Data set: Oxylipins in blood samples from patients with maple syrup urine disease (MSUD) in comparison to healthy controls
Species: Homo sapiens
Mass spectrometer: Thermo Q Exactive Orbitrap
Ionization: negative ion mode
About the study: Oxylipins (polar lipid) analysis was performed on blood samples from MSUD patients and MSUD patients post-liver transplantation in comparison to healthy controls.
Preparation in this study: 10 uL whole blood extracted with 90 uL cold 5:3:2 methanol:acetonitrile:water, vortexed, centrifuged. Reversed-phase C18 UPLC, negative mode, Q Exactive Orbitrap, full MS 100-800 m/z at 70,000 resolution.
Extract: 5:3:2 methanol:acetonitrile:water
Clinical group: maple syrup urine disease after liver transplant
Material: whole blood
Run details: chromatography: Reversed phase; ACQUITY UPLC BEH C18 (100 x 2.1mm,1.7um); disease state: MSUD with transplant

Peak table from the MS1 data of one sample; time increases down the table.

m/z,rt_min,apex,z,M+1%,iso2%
444.953,0.67,3.4e5,-,-,-
253.023,0.67,3.3e5,-,-,-
478.902,0.67,3.3e5,-,-,-
176.009,0.67,3.3e5,-,-,-
112.922,0.67,3.0e5,-,-,-
422.970,0.67,2.9e5,-,-,-
468.671,0.67,2.8e5,-,-,-
404.015,0.67,2.8e5,-,-,-
518.884,0.67,2.7e5,-,-,-
326.772,0.67,2.6e5,-,-,-
210.065,0.67,2.6e5,-,-,-
392.743,0.67,2.4e5,-,-,-
528.628,0.67,2.1e5,-,-,-
183.035,0.67,1.9e5,-,-,-
278.830,0.67,1.8e5,-,-,-
181.038,0.68,5.3e5,-,-,-
342.726,0.68,4.8e5,-,-,-
460.640,0.68,4.7e5,-,-,-
386.708,0.68,4.6e5,-,-,-
368.737,0.68,4.0e5,-,-,-
156.894,0.68,3.9e5,-,-,-
304.791,0.68,3.9e5,-,-,-
254.817,0.68,3.8e5,-,-,-
160.914,0.68,3.7e5,-,-,-
344.722,0.68,3.6e5,-,-,-
378.723,0.68,3.6e5,-,-,-
574.817,0.68,3.5e5,-,-,-
227.944,0.68,3.5e5,-,-,-
340.729,0.68,3.3e5,-,-,-
452.698,0.68,3.2e5,-,-,-
382.713,0.68,3.2e5,-,-,-
188.020,0.68,3.1e5,-,-,-
474.617,0.68,2.9e5,-,-,-
205.962,0.68,2.7e5,-,-,-
360.752,0.68,2.7e5,-,-,-
192.863,0.68,2.6e5,-,-,-
199.936,0.68,2.6e5,-,-,-
366.739,0.68,2.4e5,-,-,-
270.791,0.68,2.4e5,-,-,-
380.721,0.68,2.4e5,-,-,-
376.726,0.68,2.4e5,-,-,-
324.775,0.68,2.2e5,-,-,-
400.705,0.68,2.1e5,-,-,-
541.136,0.68,2.0e5,-,-,-
698.419,0.68,2.0e5,-,-,-
417.965,0.68,1.8e5,-,-,-
658.433,0.68,6.1e5,-,-,-
468.583,0.68,5.0e5,-,-,-
268.793,0.68,4.9e5,-,-,-
458.643,0.68,4.7e5,-,-,-
540.518,0.68,4.5e5,-,-,-
674.407,0.68,4.3e5,-,-,-
406.630,0.68,4.1e5,-,-,-
568.526,0.68,4.0e5,-,-,-
672.410,0.68,4.0e5,-,-,-
402.681,0.68,3.9e5,-,-,-
444.666,0.68,3.9e5,-,-,-
534.573,0.68,3.8e5,-,-,-
176.889,0.68,3.8e5,-,-,-
542.516,0.68,3.7e5,-,-,-
325.125,0.68,3.6e5,-,-,-
408.627,0.68,3.6e5,-,-,-
306.741,0.68,3.6e5,-,-,-
206.001,0.68,3.5e5,-,-,-
528.539,0.68,3.4e5,-,-,-
262.759,0.68,3.3e5,-,-,-
132.885,0.68,3.3e5,-,-,-
454.606,0.68,3.2e5,-,-,-
676.404,0.68,3.1e5,-,-,-
516.602,0.68,3.1e5,-,-,-
518.599,0.68,3.1e5,-,-,-
462.592,0.68,3.0e5,-,-,-
520.596,0.68,2.9e5,-,-,-
476.614,0.68,2.8e5,-,-,-
532.576,0.68,2.7e5,-,-,-
330.746,0.68,2.7e5,-,-,-
398.687,0.68,2.7e5,-,-,-
238.842,0.68,2.7e5,-,-,-
670.413,0.68,2.6e5,-,-,-
462.637,0.68,2.6e5,-,-,-
592.532,0.68,2.5e5,-,-,-
436.682,0.68,2.5e5,-,-,-
142.914,0.68,2.5e5,-,-,-
550.551,0.68,2.5e5,-,-,-
301.878,0.68,2.4e5,-,-,-
298.114,0.68,2.4e5,-,-,-
354.804,0.68,2.4e5,-,-,-
440.672,0.68,2.4e5,-,-,-
502.626,0.68,2.3e5,-,-,-
548.554,0.68,2.2e5,-,-,-
230.857,0.68,2.0e5,-,-,-
220.991,0.68,1.9e5,-,-,-
394.650,0.69,5.9e5,-,-,-
584.500,0.69,5.7e5,-,-,-
388.659,0.69,5.6e5,-,-,-
344.032,0.69,5.3e5,-,-,-
156.924,0.69,4.8e5,-,-,-
644.456,0.69,3.9e5,-,-,-
322.715,0.69,3.8e5,-,-,-
212.839,0.69,3.6e5,-,-,-
362.749,0.69,3.4e5,-,-,-
596.480,0.69,3.2e5,-,-,-
257.935,0.69,3.2e5,-,-,-
538.521,0.69,3.2e5,-,-,-
410.624,0.69,2.9e5,-,-,-
730.368,0.69,2.7e5,-,-,-
201.967,0.69,2.6e5,-,-,-
370.734,0.69,2.5e5,-,-,-
243.958,0.69,2.5e5,-,-,-
622.489,0.69,2.5e5,-,-,-
456.646,0.69,2.3e5,-,-,-
614.451,0.69,2.2e5,-,-,-
370.778,0.69,2.2e5,-,-,-
616.448,0.69,2.2e5,-,-,-
285.904,0.69,2.1e5,-,-,-
470.580,0.69,1.9e5,-,-,-
186.828,0.69,6.1e5,-,-,-
642.459,0.69,6.1e5,-,-,-
154.880,0.69,6.1e5,-,-,-
510.567,0.69,5.6e5,-,-,-
164.953,0.69,5.4e5,-,-,-
600.474,0.69,5.2e5,-,-,-
356.711,0.69,4.6e5,-,-,-
246.785,0.69,4.4e5,-,-,-
270.798,0.69,4.4e5,-,-,-
442.669,0.69,3.8e5,-,-,-
315.893,0.69,3.6e5,-,-,-
430.643,0.69,3.3e5,-,-,-
205.017,0.69,3.3e5,-,-,-
230.810,0.69,2.9e5,-,-,-
714.394,0.69,2.7e5,-,-,-
191.986,0.69,2.5e5,-,-,-
504.576,0.69,2.5e5,-,-,-
299.919,0.69,2.5e5,-,-,-
131.070,0.69,2.4e5,-,-,-
520.550,0.69,2.4e5,-,-,-
182.946,0.69,2.3e5,-,-,-
700.417,0.69,2.3e5,-,-,-
288.817,0.69,2.1e5,-,-,-
396.648,0.69,2.1e5,-,-,-
438.632,0.69,2.0e5,-,-,-
436.635,0.70,6.1e5,-,-,-
640.461,0.70,5.9e5,-,-,-
328.059,0.70,5.7e5,-,-,-
147.048,0.70,5.5e5,-,-,-
598.477,0.70,5.4e5,-,-,-
660.431,0.70,4.6e5,-,-,-
580.506,0.70,4.4e5,-,-,-
490.599,0.70,4.3e5,-,-,-
446.617,0.70,4.2e5,-,-,-
494.594,0.70,4.1e5,-,-,-
347.084,0.70,4.0e5,-,-,-
126.002,0.70,4.0e5,-,-,-
654.439,0.70,3.9e5,-,-,-
266.805,0.70,3.8e5,-,-,-
512.564,0.70,3.6e5,-,-,-
310.115,0.70,3.5e5,-,-,-
362.898,0.70,3.5e5,-,-,-
586.497,0.70,3.5e5,-,-,-
626.484,0.70,3.4e5,-,-,-
602.472,0.70,3.2e5,-,-,-
734.363,0.70,3.0e5,-,-,-
183.962,0.70,3.0e5,-,-,-
716.391,0.70,3.0e5,-,-,-
253.999,0.70,2.9e5,-,-,-
187.990,0.70,2.9e5,-,-,-
732.366,0.70,2.8e5,-,-,-
189.004,0.70,2.8e5,-,-,-
317.891,0.70,2.7e5,-,-,-
718.387,0.70,2.7e5,-,-,-
628.482,0.70,2.6e5,-,-,-
238.025,0.70,2.5e5,-,-,-
260.980,0.70,2.4e5,-,-,-
662.428,0.70,2.2e5,-,-,-
288.966,0.70,5.9e5,-,-,-
308.099,0.70,4.7e5,-,-,-
362.702,0.70,4.6e5,-,-,-
219.978,0.70,3.9e5,-,-,-
418.664,0.70,3.8e5,-,-,-
276.077,0.70,3.8e5,-,-,-
172.990,0.70,2.9e5,-,-,-
342.735,0.70,2.5e5,-,-,-
130.050,0.70,2.5e5,-,-,-
201.124,0.70,2.0e5,-,-,-
566.528,0.71,5.6e5,-,-,-
224.979,0.71,5.5e5,-,-,-
492.596,0.71,5.0e5,-,-,-
366.109,0.71,4.1e5,-,-,-
638.464,0.71,3.9e5,-,-,-
624.486,0.71,3.9e5,-,-,-
272.992,0.71,3.8e5,-,-,-
274.989,0.71,3.7e5,-,-,-
348.921,0.71,3.7e5,-,-,-
416.667,0.71,3.6e5,-,-,-
277.051,0.71,3.5e5,-,-,-
181.050,0.71,3.4e5,-,-,-
564.531,0.71,3.4e5,-,-,-
117.018,0.71,3.2e5,-,-,-
225.986,0.71,3.1e5,-,-,-
380.673,0.71,2.4e5,-,-,-
420.661,0.71,2.3e5,-,-,-
303.050,0.71,2.3e5,-,-,-
116.034,0.71,2.3e5,-,-,-
364.747,0.71,2.2e5,-,-,-
344.732,0.71,2.1e5,-,-,-
111.007,0.71,2.0e5,-,-,-
630.676,0.71,2.0e5,-,-,-
263.104,0.71,1.9e5,-,-,-
405.761,0.71,1.8e5,-,-,-
279.039,0.71,6.1e5,-,-,-
171.007,0.71,6.0e5,-,-,-
395.096,0.71,5.6e5,-,-,-
224.061,0.71,4.6e5,-,-,-
364.895,0.71,4.5e5,-,-,-
151.025,0.71,4.3e5,-,-,-
157.036,0.71,4.0e5,-,-,-
320.062,0.71,3.3e5,-,-,-
373.210,0.71,3.1e5,-,-,-
129.018,0.71,3.0e5,-,-,-
212.002,0.71,2.9e5,-,-,-
217.018,0.71,2.7e5,-,-,-
173.004,0.71,2.5e5,-,-,-
281.036,0.71,1.9e5,-,-,-
190.054,0.71,1.8e5,-,-,-
214.048,0.72,5.6e5,1,25,-
290.963,0.72,4.2e5,-,-,-
346.924,0.72,2.8e5,-,-,-
173.008,0.72,2.5e5,-,-,-
305.045,0.72,2.5e5,-,-,-
185.021,0.72,1.6e5,-,-,-
212.886,0.72,1.5e5,-,-,-
219.045,0.72,3.3e5,-,-,-
130.943,0.72,2.1e5,-,-,-
275.088,0.72,1.7e5,-,-,-
258.075,0.72,1.6e5,-,-,-
243.062,0.73,4.9e5,-,-,-
201.034,0.73,3.9e5,-,-,-
204.994,0.73,3.8e5,-,-,-
177.859,0.73,2.8e5,-,-,-
182.856,0.73,1.6e5,-,-,-
179.859,0.73,1.6e5,-,-,-
472.055,0.73,1.3e5,-,-,-
429.058,0.73,1.2e5,-,-,-
507.082,0.73,9.8e4,-,-,-
348.998,0.73,5.0e5,-,-,-
180.859,0.73,4.4e5,-,-,-
162.838,0.73,4.3e5,-,-,-
178.858,0.73,3.2e5,-,-,-
105.018,0.73,3.1e5,-,-,-
174.860,0.73,2.9e5,-,-,-
312.094,0.73,2.8e5,-,-,-
228.860,0.73,2.8e5,-,-,-
197.022,0.73,2.0e5,-,-,-
138.889,0.73,1.7e5,-,-,-
114.018,0.73,1.7e5,-,-,-
209.849,0.73,1.6e5,-,-,-
152.885,0.74,5.7e5,-,-,-
419.989,0.74,2.9e5,-,-,-
169.024,0.74,2.8e5,-,-,-
153.867,0.74,2.6e5,-,-,-
244.835,0.74,2.4e5,-,-,-
140.011,0.74,2.2e5,-,-,-
151.889,0.74,2.1e5,-,-,-
212.849,0.74,2.1e5,-,-,-
687.057,0.74,1.9e5,-,-,-
143.010,0.74,1.8e5,-,-,-
300.059,0.74,1.6e5,-,-,-
540.142,0.74,1.5e5,-,-,-
169.993,0.74,1.0e5,-,-,-
148.894,0.74,9.5e4,-,-,-
146.866,0.75,5.7e5,-,-,-
165.039,0.75,4.6e5,-,-,-
272.089,0.75,3.6e5,-,-,-
449.000,0.75,3.3e5,-,-,-
305.070,0.75,3.2e5,-,-,-
527.103,0.75,3.0e5,-,-,-
216.070,0.75,2.8e5,-,-,-
360.867,0.75,2.1e5,-,-,-
121.039,0.75,2.1e5,-,-,-
419.925,0.75,1.8e5,-,-,-
154.917,0.75,1.7e5,-,-,-
182.861,0.75,1.6e5,-,-,-
155.865,0.75,1.5e5,-,-,-
193.034,0.75,1.4e5,-,-,-
650.104,0.75,1.3e5,-,-,-
308.081,0.75,1.2e5,-,-,-
157.097,0.75,1.2e5,-,-,-
491.860,0.75,1.2e5,-,-,-
138.066,0.75,1.1e5,-,-,-
230.015,0.75,9.5e4,-,-,-
120.895,0.75,6.0e5,-,-,-
160.841,0.75,4.1e5,-,-,-
401.954,0.75,3.7e5,-,-,-
117.927,0.75,3.6e5,-,-,-
482.973,0.75,2.3e5,-,-,-
258.038,0.75,2.0e5,-,-,-
475.886,0.75,2.0e5,-,-,-
176.858,0.75,1.9e5,-,-,-
115.919,0.75,1.9e5,-,-,-
323.029,0.75,1.8e5,-,-,-
336.052,0.75,1.7e5,-,-,-
526.119,0.75,1.7e5,-,-,-
246.832,0.75,1.6e5,-,-,-
496.903,0.75,1.6e5,-,-,-
166.883,0.75,1.4e5,-,-,-
433.025,0.75,1.3e5,-,-,-
123.055,0.75,1.0e5,-,-,-
166.061,0.75,1.0e5,-,-,-
454.054,0.75,1.0e5,-,-,-
450.878,0.76,1.8e5,-,-,-
114.933,0.76,1.8e5,-,-,-
326.065,0.76,1.8e5,-,-,-
385.957,0.76,1.6e5,-,-,-
319.044,0.76,1.4e5,-,-,-
463.955,0.76,1.3e5,-,-,-
206.850,0.76,1.3e5,-,-,-
321.966,0.76,1.2e5,-,-,-
244.920,0.76,1.1e5,-,-,-
493.857,0.76,9.4e4,-,-,-
308.978,0.76,5.9e5,-,-,-
368.009,0.76,2.4e5,-,-,-
210.848,0.76,1.7e5,-,-,-
305.570,0.76,1.2e5,-,-,-
175.071,0.76,1.0e5,-,-,-
160.061,0.76,9.2e4,-,-,-
273.073,0.77,5.9e5,-,-,-
362.051,0.77,5.3e5,-,-,-
604.070,0.77,5.3e5,-,-,-
176.935,0.77,5.1e5,-,-,-
356.992,0.77,5.1e5,-,-,-
354.061,0.77,4.7e5,-,-,-
411.043,0.77,4.7e5,-,-,-
211.001,0.77,3.0e5,-,-,-
444.034,0.77,2.7e5,-,-,-
236.077,0.77,2.7e5,-,-,-
194.946,0.77,2.7e5,-,-,-
241.011,0.77,2.7e5,-,-,-
453.904,0.77,2.7e5,-,-,-
427.013,0.77,2.7e5,-,-,-
232.902,0.77,2.6e5,-,-,-
621.130,0.77,2.5e5,-,-,-
216.928,0.77,2.5e5,-,-,-
742.068,0.77,2.4e5,-,-,-
434.903,0.77,2.3e5,-,-,-
515.068,0.77,2.2e5,-,-,-
429.011,0.77,2.2e5,-,-,-
479.929,0.77,2.1e5,-,-,-
464.974,0.77,2.1e5,-,-,-
203.103,0.77,2.0e5,-,-,-
213.016,0.77,2.0e5,-,-,-
159.113,0.77,2.0e5,-,-,-
300.049,0.77,2.0e5,-,-,-
376.841,0.77,1.9e5,-,-,-
455.902,0.77,1.7e5,-,-,-
380.016,0.77,1.6e5,-,-,-
466.999,0.77,1.6e5,-,-,-
349.054,0.77,1.6e5,-,-,-
674.041,0.77,1.5e5,-,-,-
605.157,0.77,1.5e5,-,-,-
167.977,0.77,1.5e5,-,-,-
247.057,0.77,1.4e5,-,-,-
643.112,0.77,1.4e5,-,-,-
403.951,0.77,1.4e5,-,-,-
658.067,0.77,1.4e5,-,-,-
256.015,0.77,1.3e5,-,-,-
171.076,0.77,1.2e5,-,-,-
208.848,0.77,1.1e5,-,-,-
178.017,0.77,1.0e5,-,-,-
616.981,0.77,9.9e4,-,-,-
300.040,0.77,9.5e4,-,-,-
167.996,0.77,9.5e4,-,-,-
422.868,0.77,9.1e4,-,-,-
288.950,0.77,8.6e4,-,-,-
461.082,0.77,5.1e5,-,-,-
315.042,0.77,4.8e5,1,19,-
417.928,0.77,4.2e5,1,31,-
201.801,0.77,4.1e5,-,-,-
275.017,0.77,4.0e5,-,-,-
300.005,0.77,3.9e5,-,-,-
367.010,0.77,3.9e5,-,-,-
134.942,0.77,2.9e5,-,-,-
442.017,0.77,2.7e5,-,-,-
148.863,0.77,2.5e5,-,-,-
459.112,0.77,2.5e5,-,-,-
207.014,0.77,2.5e5,-,-,-
170.892,0.77,2.4e5,-,-,-
145.037,0.77,2.3e5,-,-,-
112.039,0.77,2.2e5,-,-,-
162.841,0.77,1.8e5,-,-,-
337.020,0.77,1.8e5,-,-,-
402.994,0.77,1.7e5,-,-,-
474.923,0.77,1.5e5,-,-,-
400.886,0.77,1.4e5,-,-,-
364.119,0.77,1.4e5,-,-,-
187.072,0.77,1.4e5,-,-,-
162.892,0.77,1.4e5,-,-,-
199.001,0.77,1.4e5,-,-,-
437.930,0.77,1.4e5,-,-,-
277.023,0.77,1.3e5,-,-,-
695.087,0.77,1.3e5,-,-,-
